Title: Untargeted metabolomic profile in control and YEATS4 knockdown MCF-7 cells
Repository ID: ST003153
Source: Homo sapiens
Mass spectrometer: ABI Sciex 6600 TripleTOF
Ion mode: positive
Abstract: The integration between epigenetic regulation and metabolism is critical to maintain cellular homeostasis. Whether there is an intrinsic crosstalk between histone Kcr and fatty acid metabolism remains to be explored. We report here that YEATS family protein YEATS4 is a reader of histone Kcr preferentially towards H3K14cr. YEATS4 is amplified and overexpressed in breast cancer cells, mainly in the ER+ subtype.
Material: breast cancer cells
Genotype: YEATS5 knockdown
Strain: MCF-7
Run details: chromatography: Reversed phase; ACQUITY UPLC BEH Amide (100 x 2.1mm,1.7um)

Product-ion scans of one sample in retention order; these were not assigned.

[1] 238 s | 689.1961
195.0672 100
458.2346 100
485.0940 67
244.1402 33
254.1531 33
271.9779 33
310.1049 33
377.1578 33
503.7175 33
524.1129 33
595.6825 33
611.6138 33
629.1436 33
648.4302 33

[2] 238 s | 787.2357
787.2345 100
622.2078 75
704.6832 75
252.2701 50
294.7336 50
626.6537 50
683.1268 50
727.1844 50
48.9331 25
161.1789 25
180.1084 25
210.0112 25
313.3654 25
352.2181 25

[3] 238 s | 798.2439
798.2466 100
210.0581 8
560.4776 8
572.1562 8
633.1473 8
166.0160 4
172.2020 4
184.1615 4
201.9497 4
205.0068 4
213.0322 4
229.9285 4
232.9473 4
244.8610 4

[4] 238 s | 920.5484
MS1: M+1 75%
920.5557 100
689.3744 69
798.2505 47
464.4953 23
799.2356 23
127.0877 12
127.9876 12
166.0341 12
168.8875 12
171.9863 12
210.0642 12
397.8802 12
399.8196 12
402.1977 12

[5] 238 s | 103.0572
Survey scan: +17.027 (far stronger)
77.0423 100
53.0406 17
103.0610 12
51.0253 11
43.9582 4
50.0165 4

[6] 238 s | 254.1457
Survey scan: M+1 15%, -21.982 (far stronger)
118.0662 100
89.0368 94
120.0828 59
143.0731 19
146.0640 19
115.0620 14
144.0852 14
170.0602 14
72.9413 9
91.0585 9
117.0590 9
142.0679 9
85.0290 5
87.0443 5

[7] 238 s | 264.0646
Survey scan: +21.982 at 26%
67.9826 100
204.0421 44
147.0150 41
186.0276 37
98.9762 36
56.9652 34
176.0444 29
190.0243 24
160.0497 20
81.9982 13
172.0121 9
174.0271 9
158.0328 8
83.9774 5

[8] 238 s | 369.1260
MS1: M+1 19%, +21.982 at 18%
204.0401 100
147.0150 14
186.0276 13
176.0426 10
160.0461 9
214.9626 8
67.9814 7
222.0505 7
369.1223 6
56.9663 5
120.0828 5
286.9849 4
174.0271 4
190.0224 4

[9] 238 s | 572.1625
572.1595 100
204.0421 8
481.0939 6
452.1210 4
480.1049 4
147.0150 3
305.2929 3
369.1385 3
369.8220 3
425.0875 3
494.1307 3
508.0955 3
170.1116 1
179.0462 1

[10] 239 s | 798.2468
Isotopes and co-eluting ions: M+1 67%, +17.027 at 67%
798.2466 100
572.1763 34
124.1188 17
210.0540 17
738.0941 17
72.9065 9
105.1315 9
216.9804 9
231.9167 9
232.1308 9
238.8746 9
250.0962 9
261.0506 9
274.0236 9

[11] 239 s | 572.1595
572.1669 100
481.1036 4
425.0879 2
512.1144 2
368.2727 2
407.0860 2
452.1275 2
480.0962 2
125.0978 1
166.0922 1
225.9504 1
425.2879 1
490.0193 1
136.8619 1

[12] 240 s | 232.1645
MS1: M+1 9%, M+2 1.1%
85.0317 100

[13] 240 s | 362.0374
85.0304 100
214.9628 7
270.9825 6

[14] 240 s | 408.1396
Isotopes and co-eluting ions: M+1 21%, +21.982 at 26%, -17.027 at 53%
243.0503 100
204.0423 15
197.0470 9
261.0600 8
363.1180 7
408.1358 5
156.0165 4
348.0635 4
186.0316 3
226.1131 3
253.1283 3

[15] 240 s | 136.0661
119.0395 100
136.0688 35
92.0266 13
65.0146 10
109.0553 10
67.0323 6
77.0139 6
91.0572 6
94.0423 6
107.0757 6
44.0496 3
53.9978 3
55.0302 3
58.0148 3

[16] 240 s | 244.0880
112.0519 100
83.0002 36
244.0920 36
85.0278 27
101.0182 27
111.0056 27
95.0275 18
101.9498 18
112.9239 18
124.0264 18
226.0706 18
44.9562 9
78.9474 9
94.0396 9

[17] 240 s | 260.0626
98.9791 100

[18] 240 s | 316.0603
98.9791 100
244.0349 46
214.9606 28
120.0829 18
157.0838 18
169.0227 18
193.7857 18
196.9561 18
256.1129 18
256.9705 18
130.0708 9
131.0713 9
140.9696 9
145.0856 9

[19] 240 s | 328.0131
214.9565 100
198.9611 35
310.0036 27
268.9687 20
170.0181 19
154.9387 14
226.0770 14
226.9611 14
267.9877 14
97.9958 10
126.0268 10
196.9462 10
286.9921 10
98.9889 7

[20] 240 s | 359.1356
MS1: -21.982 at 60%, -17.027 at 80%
359.1331 100
256.9772 28
257.9763 28
170.0163 17
214.9606 17
240.9906 17
98.9805 11
120.0844 11
157.0802 11
182.9620 11
211.9792 11
222.0862 11
225.1861 11
271.1303 11

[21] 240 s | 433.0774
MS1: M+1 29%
392.0486 100
320.0331 62
374.0312 52
415.0696 42
244.0217 31
342.0199 31
280.9861 21
286.0144 21
304.0419 21
323.9975 21
332.0252 21
341.0148 21
204.0381 10
205.9073 10

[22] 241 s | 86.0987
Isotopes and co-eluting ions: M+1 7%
41.0406 100
44.0515 51
43.0563 34
42.0351 17
57.0596 17
70.0679 17
44.9854 15
48.0270 15
51.0695 15
54.0029 15
55.0459 15
61.9633 15
63.0656 15
64.8945 15

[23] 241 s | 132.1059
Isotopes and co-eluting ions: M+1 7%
44.0515 100
43.0554 43
41.0397 27
86.0989 24

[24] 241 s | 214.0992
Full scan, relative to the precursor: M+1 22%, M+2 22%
86.0976 100
44.0515 27
43.0563 18
83.0015 18
112.9254 18
168.1068 18
41.0397 9
65.0452 9
69.0727 9
70.0373 9
77.0238 9
81.9957 9
84.0341 9
85.0122 9

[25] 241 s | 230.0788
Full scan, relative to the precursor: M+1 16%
98.9777 100
56.9663 13
97.9916 10
124.0468 8
153.0239 8
81.9982 7
54.9864 5
108.0143 5
122.0327 5
126.0300 5
170.0566 5
83.9762 3
84.9630 3
86.1015 3

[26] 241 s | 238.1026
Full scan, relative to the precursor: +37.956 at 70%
175.0706 100
98.9791 75
177.0716 75
178.0829 75
192.0932 75
59.0502 50
126.0584 50
133.0611 50
165.0667 50
194.0714 50
56.9705 25
70.0303 25
70.9589 25
84.0187 25

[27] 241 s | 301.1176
170.0200 100
126.0253 47
97.9944 26
124.0483 10
56.9641 8
188.0303 8
153.0343 6
81.9995 4
84.9643 4
86.0976 4
96.9953 4
113.9882 4
140.0467 4
144.0380 4

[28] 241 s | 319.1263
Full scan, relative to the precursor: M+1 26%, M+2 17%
170.0163 100
97.9944 23
167.9337 23
86.0989 15
110.0496 15
126.0237 15
146.9196 15
188.0669 15
202.1175 15
204.0462 15
301.1474 15
83.0041 8
108.0669 8
120.0782 8

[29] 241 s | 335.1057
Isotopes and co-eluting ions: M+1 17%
170.0163 100
204.0381 71
126.0268 25
147.0167 11
190.0224 9
186.0296 9
67.9849 8
176.0464 8
97.9958 7
188.0284 7
86.0976 7
160.0497 7
56.9673 5
161.0023 5

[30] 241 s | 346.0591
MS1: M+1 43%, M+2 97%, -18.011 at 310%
98.9847 100
256.9750 100
174.0457 80
215.0966 60
242.1461 60
286.0382 60
169.0940 40
170.0585 40
175.0000 40
286.1856 40
346.0629 40
60.9596 20
86.0989 20
120.0644 20

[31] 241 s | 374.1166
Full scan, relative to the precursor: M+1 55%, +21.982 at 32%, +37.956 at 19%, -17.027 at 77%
243.0545 100
170.0181 54
329.0945 22
261.0575 10
56.9620 7
86.0989 7
97.9944 7
98.9903 7
126.0300 7
156.0146 7
186.0334 7
188.0246 7
197.0449 7
199.0662 7

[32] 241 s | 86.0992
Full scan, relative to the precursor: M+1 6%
41.0397 100
44.0533 73
43.0554 67
42.0351 13
56.0535 10
54.0029 6
53.0027 3

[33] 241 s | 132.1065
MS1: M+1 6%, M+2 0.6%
44.0515 100
43.0563 62
41.0397 30
86.0989 29

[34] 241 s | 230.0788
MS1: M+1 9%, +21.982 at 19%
98.9777 100
86.0989 26
56.9673 12
124.0468 7
153.0256 6
43.0554 5
44.0515 3
54.9885 3
108.0172 3
152.0450 3
170.0511 3

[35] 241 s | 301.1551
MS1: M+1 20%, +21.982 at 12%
170.0529 100
126.0253 54
124.0468 46
153.0256 41
86.0989 27
56.9673 26
97.9944 18
140.0434 15
98.9791 15
301.1547 14
188.0708 13
72.9617 10
152.0432 8
142.0613 6

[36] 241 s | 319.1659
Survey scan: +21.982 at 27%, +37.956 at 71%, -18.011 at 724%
170.0585 100
56.9684 40
140.0434 40
153.0256 40
221.0277 40
301.1645 40
86.0976 30
120.0813 30
188.0669 30
97.9944 20
142.0244 20
148.8697 20
154.0792 20
242.0849 20

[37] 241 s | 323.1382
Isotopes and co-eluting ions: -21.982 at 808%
240.9950 100
98.9777 61
86.1015 37
191.9939 37
210.0520 37
132.1031 25
157.0204 25
170.0621 25
256.0251 25
261.1688 25
264.0360 25
82.9990 12
84.0251 12
89.1190 12

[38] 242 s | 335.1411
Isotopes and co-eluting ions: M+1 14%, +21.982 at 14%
204.0401 100
170.0181 33
147.0133 24
67.9838 16
186.0257 16
126.0268 14
160.0497 13
176.0408 11
56.9652 10
222.0527 9
335.1413 9
174.0309 5
160.9970 4
172.0159 4

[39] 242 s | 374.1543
243.0523 100
204.0381 31
170.0163 28
86.0976 14
156.0129 14
197.0429 14
186.0372 11
261.0643 11
56.9673 7
67.9826 7
81.9982 7
126.0284 7
132.1063 7
171.0073 7

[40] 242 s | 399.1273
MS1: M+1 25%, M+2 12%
399.1259 100
286.0358 47
136.0639 14
243.0611 10
268.0291 10
304.0517 10
358.1297 10
98.9777 7
102.0591 7
183.1616 7
204.0381 7
208.0282 7
270.0438 7
298.1042 7

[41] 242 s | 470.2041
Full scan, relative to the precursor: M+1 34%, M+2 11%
470.2072 100
357.1145 4
429.1451 4
339.1281 3
286.0310 2
399.1371 2
411.1249 2
452.1600 2
256.0319 1
328.0551 1
404.6621 1
413.6621 1
86.0924 1
164.8952 1

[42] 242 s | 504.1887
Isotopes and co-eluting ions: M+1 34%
504.1877 100
470.2041 24
391.0919 3
445.1260 3
470.7010 3
357.1172 2
373.0913 2
412.1229 2
413.1306 2
486.1378 2
488.1789 2
159.9342 1
195.1261 1
210.0153 1

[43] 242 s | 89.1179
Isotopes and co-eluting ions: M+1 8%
43.0314 100
46.0750 8
40.0296 4
44.0515 4
45.0561 4
72.0892 4

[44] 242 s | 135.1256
46.0750 100
44.0515 69
45.0571 49
89.1164 48
43.0508 20
42.0442 5

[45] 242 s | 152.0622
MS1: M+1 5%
135.0331 100
110.0378 48
43.0296 11
89.1164 10
152.0640 10
82.0415 9
55.0302 8
80.0262 7
107.0422 5
134.0534 4

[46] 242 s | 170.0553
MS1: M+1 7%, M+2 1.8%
56.9684 100
83.0643 61
68.0545 49
115.0590 37
124.0937 37
135.0347 37
70.0656 24
81.0022 24
81.9982 24
97.9916 24
108.0128 24
112.9283 24
122.0312 24
40.9524 12

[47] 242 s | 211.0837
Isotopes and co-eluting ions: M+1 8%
56.9663 100
108.0143 40
97.9930 29
124.0452 19
126.0253 15
122.0358 12
81.9995 9
84.9630 9
96.9981 9
170.0548 9
40.9713 6
54.9875 6
72.9605 6
81.0022 6

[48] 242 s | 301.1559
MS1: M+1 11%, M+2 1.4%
170.0529 100
153.0256 33
86.0976 19
56.9663 18
124.0452 17
140.0434 14
188.0650 10
142.0579 6
126.0253 6
152.0484 5
84.9630 5
283.1434 4
171.0385 4
97.9944 4

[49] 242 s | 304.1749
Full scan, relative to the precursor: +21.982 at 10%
170.0548 100
173.0718 44
56.9694 26
140.0450 26
153.0256 25
127.0639 24
124.0436 19
143.0614 19
188.0650 19
83.9774 14
110.9804 14
156.0445 14
72.0832 9
72.9617 9

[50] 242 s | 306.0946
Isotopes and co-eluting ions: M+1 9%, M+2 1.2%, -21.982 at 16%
174.0457 100

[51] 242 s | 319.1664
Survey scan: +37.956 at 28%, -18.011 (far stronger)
174.0475 100
301.1572 4
170.0548 4
221.0298 4

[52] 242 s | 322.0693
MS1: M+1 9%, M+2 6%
190.0166 100
170.0548 39
86.0989 26
132.1079 14
161.0487 7
40.0269 5
87.1020 5
179.0613 5
188.0727 5
209.0389 5
221.0298 5
228.0294 5
245.1184 5
254.0143 5

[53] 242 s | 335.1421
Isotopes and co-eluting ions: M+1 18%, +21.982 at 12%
204.0401 100
176.0426 21
147.0167 20
67.9826 19
186.0315 14
56.9652 11
335.1387 10
160.0480 8
170.0603 8
317.1358 6
86.0989 5
172.0085 5
174.0253 5
190.0302 5

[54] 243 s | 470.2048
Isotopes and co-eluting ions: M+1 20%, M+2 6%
470.2041 100
357.1145 5
204.0381 3
339.1074 1
429.1422 1
131.0745 1
147.0167 1
174.0253 1
176.0408 1
186.0353 1
228.0379 1
240.0120 1
336.1480 1
348.1130 1

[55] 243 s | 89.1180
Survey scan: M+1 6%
43.0322 100
45.0608 10
46.0749 10
41.0396 7
44.0570 7
54.0008 7
40.0339 3
42.0469 3
72.0759 3

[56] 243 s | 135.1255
46.0739 100
44.0505 50
89.1175 46
45.0579 34
43.0525 20
42.0451 5
41.0360 3

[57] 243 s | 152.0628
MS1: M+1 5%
135.0345 100
110.0376 49
152.0620 24
107.0377 10
55.0312 8
43.0295 6
89.1175 5
80.0260 5
82.0451 4
109.0550 4
134.0499 4

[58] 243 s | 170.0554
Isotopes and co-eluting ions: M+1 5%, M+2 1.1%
56.9662 100
108.0141 32
115.0543 32
124.0919 32
135.0345 32
40.9685 16
54.9874 16
68.0509 16
69.0434 16
81.9968 16
83.0654 16
93.0580 16
97.9942 16
110.0391 16

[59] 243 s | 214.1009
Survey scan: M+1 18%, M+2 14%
86.0988 100
168.0900 93
82.9988 72
56.9651 48
101.0124 48
111.0083 48
93.0607 24
97.0643 24
113.0148 24
123.0109 24
154.0371 24
165.0519 24
43.0571 12
44.0486 12

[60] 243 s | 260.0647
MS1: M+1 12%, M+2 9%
98.9775 100
85.0328 4
157.0412 4
158.0573 4
170.0581 4

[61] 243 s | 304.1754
170.0581 100
173.0715 97
98.9789 66
56.9651 37
153.0219 37
124.0434 28
72.9616 19
84.9602 19
86.0988 19
97.9928 19
108.0141 19
127.0653 19
140.0381 19
143.0594 19

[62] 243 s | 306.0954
174.0453 100

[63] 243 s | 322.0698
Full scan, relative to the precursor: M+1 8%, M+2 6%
174.0435 100
190.0182 16
322.0696 6
86.0962 4
132.1044 3

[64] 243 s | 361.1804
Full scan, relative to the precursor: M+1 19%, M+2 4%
301.1566 100
170.0545 83
230.0773 83
320.1255 33
98.9761 32
153.0288 27
284.1322 13
188.0685 12
283.1476 12
319.1632 11
86.1014 10
56.9651 8
72.9628 5
124.0512 5

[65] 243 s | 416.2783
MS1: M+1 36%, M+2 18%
285.1802 100
303.1867 14
267.1688 10
301.1541 10
320.1331 7
239.1697 7
170.0545 7
98.9775 5
230.0815 5
71.0855 3
152.0603 3
153.0288 3
244.0564 3
330.1093 3

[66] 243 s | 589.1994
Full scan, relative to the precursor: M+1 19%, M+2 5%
306.0934 100
174.0435 8

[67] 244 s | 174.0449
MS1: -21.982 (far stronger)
87.1019 100
44.0523 50
54.9947 50
69.0691 50
74.0980 50
86.1053 50
114.0766 50
121.0425 50
123.1623 50
146.0672 50
42.0451 43
43.0184 43
46.0759 43
46.9057 43

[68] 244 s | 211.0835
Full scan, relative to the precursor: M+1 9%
56.9662 100
108.0141 33
124.0482 14
170.0546 11
122.0310 8
86.1014 6
40.9686 4
67.9825 4
81.0085 4
81.9981 4
83.9812 4
84.9629 4
96.9980 4
97.9943 4

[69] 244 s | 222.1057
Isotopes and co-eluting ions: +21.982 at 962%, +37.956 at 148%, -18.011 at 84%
98.9776 100
138.0595 21
84.0456 12
126.0582 10
96.0480 9
144.0715 8
97.0312 7
98.0611 3

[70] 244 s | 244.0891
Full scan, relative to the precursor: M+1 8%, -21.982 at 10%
244.0895 100
112.0533 72
98.9776 63
101.0125 25
138.0595 25
86.0962 17
96.0466 17
111.0069 17
118.0905 17
126.0646 17
143.0427 17
156.0180 17
226.0788 17
54.9874 8

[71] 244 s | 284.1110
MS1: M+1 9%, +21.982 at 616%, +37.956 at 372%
152.0621 100
135.0346 4

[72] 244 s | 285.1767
152.0638 100
153.0654 65
135.0346 6
136.0375 5

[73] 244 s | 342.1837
170.0546 100
301.1519 76
153.0272 22
59.0620 15
188.0648 15
152.0586 13
284.1253 11
283.1431 11
124.0482 9
56.9651 7
319.1659 7
255.1441 6
140.0432 5
72.9604 5

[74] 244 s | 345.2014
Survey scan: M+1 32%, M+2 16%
170.0546 100
214.0979 90
304.1763 60
301.1568 55
285.1828 44
86.0988 38
173.0753 35
168.0920 23
287.1489 17
153.0272 16
267.1621 12
188.0706 12
140.0432 10
156.0443 10

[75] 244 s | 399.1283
399.1311 100
286.0355 91
313.1437 18
304.1739 16
170.0564 13
285.1709 13
214.1020 10
250.1027 10
270.0412 10
102.0561 7
208.0340 7
268.0403 7
298.0432 7
304.0562 7

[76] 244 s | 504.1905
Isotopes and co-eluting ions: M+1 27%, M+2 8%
504.1840 100
399.1395 5
286.0426 4
357.1114 4
403.1392 4
413.1273 4
437.1352 4
463.1238 4
60.9135 2
86.0949 2
127.0986 2
170.0473 2
173.1419 2
221.1236 2

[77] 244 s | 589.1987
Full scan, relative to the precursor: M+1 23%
306.0936 100
174.0455 7

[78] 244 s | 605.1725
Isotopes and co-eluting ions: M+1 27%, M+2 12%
322.0699 100
306.0961 49

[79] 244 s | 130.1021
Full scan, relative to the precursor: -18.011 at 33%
70.0666 100
43.0562 4
68.0521 4
41.0424 3
71.0524 3

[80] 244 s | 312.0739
170.0546 100
98.9776 23
198.9866 16
140.0449 8
142.0578 8
188.0706 8
56.9630 6
70.0678 6
86.0962 6
124.0529 6
153.0272 6
230.0838 6
72.9628 4
252.0556 4

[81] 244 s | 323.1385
240.9925 100
98.9776 53
170.0509 39
191.0173 31
86.0988 23
190.0183 23
89.1176 15
171.0365 15
172.0489 15
176.0051 15
198.9807 15
210.0497 15
258.9972 15
323.1376 15

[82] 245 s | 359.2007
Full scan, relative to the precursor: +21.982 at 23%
301.1568 100
170.0546 72
153.0307 25
242.0737 20
319.1659 20
86.1027 15
256.9747 15
257.9804 15
283.1478 15
284.1324 15
72.9628 10
98.9762 10
132.1078 10
187.0793 10

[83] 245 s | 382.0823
250.0338 100
190.0145 18
170.0509 11
341.1468 11
86.1053 7
99.0964 7
132.1029 7
208.0239 7
238.0280 7
284.1348 7
301.1495 7
359.1380 7
98.9831 4
120.0920 4

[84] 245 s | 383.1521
323.1452 100
383.1501 71
270.0620 49
301.1568 49
251.0392 39
250.0338 29
86.1001 20
132.1045 20
170.0491 20
190.0106 20
252.0579 20
319.1584 20
322.1582 20
381.0293 20

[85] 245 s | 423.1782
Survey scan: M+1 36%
140.0748 100
250.0360 66
337.1300 17
346.1409 13
59.0642 9
168.0719 9
243.0499 9
323.1477 9
96.0742 4
174.0306 4
176.0704 4
187.0486 4
190.0241 4
191.9586 4

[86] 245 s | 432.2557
301.1544 100
312.0753 10
319.1785 10
337.1275 10
346.1200 10
140.0731 7
152.0656 7
170.0582 7
188.0590 7
243.0586 7
250.0360 7
271.1068 7
331.0677 7
391.0803 7

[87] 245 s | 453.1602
321.1147 100
190.0086 22
301.1544 22
319.1584 22
322.1203 22
152.0638 15
288.1906 15
330.6511 15
417.1246 15
68.9816 8
131.1323 8
135.0379 8
140.0033 8
185.8549 8

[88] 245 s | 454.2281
322.1228 100
323.1477 100
341.1494 100
312.0902 67
320.1710 67
321.1298 67
337.1197 67
65.9185 33
86.0988 33
117.1060 33
145.0618 33
253.8147 33
257.0558 33
268.2842 33

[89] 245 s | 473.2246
473.2223 100
256.9724 11
383.1418 11
432.1602 11
454.2418 11
65.8843 5
153.1350 5
176.0741 5
210.0558 5
254.7223 5
305.0888 5
311.0656 5
322.1102 5
323.1174 5

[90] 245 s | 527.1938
306.0912 100
174.0436 18
486.0505 15
152.0586 7
328.0522 7
330.1044 7
395.1234 7
396.1493 7
473.2284 7
54.0225 4
96.0136 4
122.0559 4
130.1156 4
163.9003 4

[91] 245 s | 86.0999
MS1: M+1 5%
41.0396 100
44.0532 45
43.0580 33
42.0150 4
43.9227 4
53.0067 4
53.9997 4
56.0554 4
57.0552 4
69.0772 4
70.0512 4
41.9121 3
44.9334 3
46.0539 3
